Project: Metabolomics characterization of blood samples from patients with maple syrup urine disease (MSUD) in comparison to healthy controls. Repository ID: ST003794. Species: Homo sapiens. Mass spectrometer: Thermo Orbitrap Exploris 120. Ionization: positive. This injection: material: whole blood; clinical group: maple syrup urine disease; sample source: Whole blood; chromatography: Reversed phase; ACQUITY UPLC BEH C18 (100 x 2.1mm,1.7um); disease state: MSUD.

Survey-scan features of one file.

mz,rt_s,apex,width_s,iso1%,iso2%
159.051,32,6.3e5,3,-,-
225.016,32,5.3e5,3,-,-
248.124,32,2.6e5,3,-,-
109.029,32,1.9e5,3,-,-
174.087,32,1.9e5,3,-,-
273.156,32,1.5e5,1,-,-
259.021,32,1.5e5,4,-,-
116.046,32,1.5e5,2,-,-
115.063,32,1.3e5,2,-,-
277.176,32,1.2e5,2,-,-
152.022,32,1.2e5,2,-,-
378.080,32,1.2e5,2,-,-
227.125,33,1.5e6,2,7,-
87.081,33,1.3e6,2,-,-
94.065,33,1.1e6,2,-,-
212.043,33,8.3e5,3,-,-
447.068,33,7.8e5,3,14,-
171.005,33,6.5e5,4,-,-
310.113,33,5.7e5,4,-,-
243.026,33,5.1e5,5,-,-
356.076,33,4.2e5,4,-,-
103.039,33,3.6e5,3,-,-
347.167,33,3.0e5,3,-,-
113.000,33,3.0e5,3,-,-
317.056,33,2.3e5,6,-,-
406.157,33,2.2e5,3,-,-
236.056,33,2.1e5,3,-,-
432.171,33,1.9e5,2,-,-
462.182,33,1.7e5,2,-,-
207.097,33,1.6e5,2,-,-
179.055,33,1.6e5,2,-,-
173.021,33,1.4e5,6,-,-
213.016,33,1.2e5,4,-,-
308.091,33,1.7e6,5,11,6
489.115,33,9.8e5,4,-,-
381.079,33,6.7e5,3,20,-
340.081,33,5.1e5,3,-,-
490.177,33,4.0e5,2,26,-
395.123,33,3.0e5,2,22,-
324.059,33,2.9e5,3,-,-
204.098,33,2.1e5,5,-,-
476.161,33,1.9e5,2,-,-
182.048,33,1.8e5,3,-,-
115.039,33,1.7e5,2,-,-
277.032,33,1.6e5,4,-,-
269.138,33,1.2e5,2,-,-
163.060,33,5.4e5,4,-,-
245.061,33,4.8e5,3,21,-
177.087,33,4.3e5,3,-,-
167.048,33,2.3e5,3,-,-
126.055,33,2.0e5,4,-,-
441.100,33,1.7e5,4,-,-
324.148,33,1.6e5,3,-,-
130.905,33,1.3e5,15,-,-
319.125,33,1.3e5,4,-,-
117.055,33,3.6e5,7,-,-
250.153,33,2.4e5,2,-,-
306.093,33,2.3e5,3,-,-
305.134,33,2.0e5,4,-,-
526.073,33,1.9e5,2,-,-
187.071,33,1.8e5,2,-,-
471.104,33,1.7e5,4,-,-
187.000,33,1.7e5,5,-,-
246.145,33,1.5e5,2,-,-
332.057,34,8.9e5,14,-,-
293.086,34,8.1e5,2,-,-
205.082,34,8.1e5,3,-,-
360.150,34,7.4e5,4,15,-
262.103,34,3.9e5,4,-,-
365.105,34,2.9e5,4,-,-
167.154,34,2.4e5,17,-,-
608.149,34,2.4e5,2,-,-
158.004,34,2.3e5,3,-,-
493.063,34,2.2e5,4,-,-
154.059,34,2.1e5,3,-,-
269.125,34,2.1e5,3,-,-
490.118,34,1.9e5,3,-,-
265.023,34,1.6e5,4,-,-
221.113,34,1.3e5,3,-,-
170.033,34,1.0e6,2,-,-
138.055,34,9.8e5,2,11,-
104.071,34,8.6e5,4,-,-
405.009,34,7.4e5,7,-,-
477.079,34,6.0e5,3,18,-
383.965,34,3.2e5,9,-,-
284.080,34,1.6e5,4,-,-
113.024,34,1.5e5,6,-,-
513.056,34,1.3e5,3,-,-
323.145,34,1.3e6,3,-,-
291.166,34,6.6e5,3,-,-
245.136,34,4.7e5,2,-,-
338.065,34,2.8e5,4,-,-
482.198,34,2.6e5,2,-,-
162.076,34,1.8e5,4,-,-
147.115,34,1.7e5,2,-,-
293.118,34,1.7e5,5,-,-
168.066,34,1.6e5,4,-,-
147.065,34,1.4e5,3,-,-
273.049,34,1.2e5,6,-,-
294.096,34,9.7e5,3,-,-
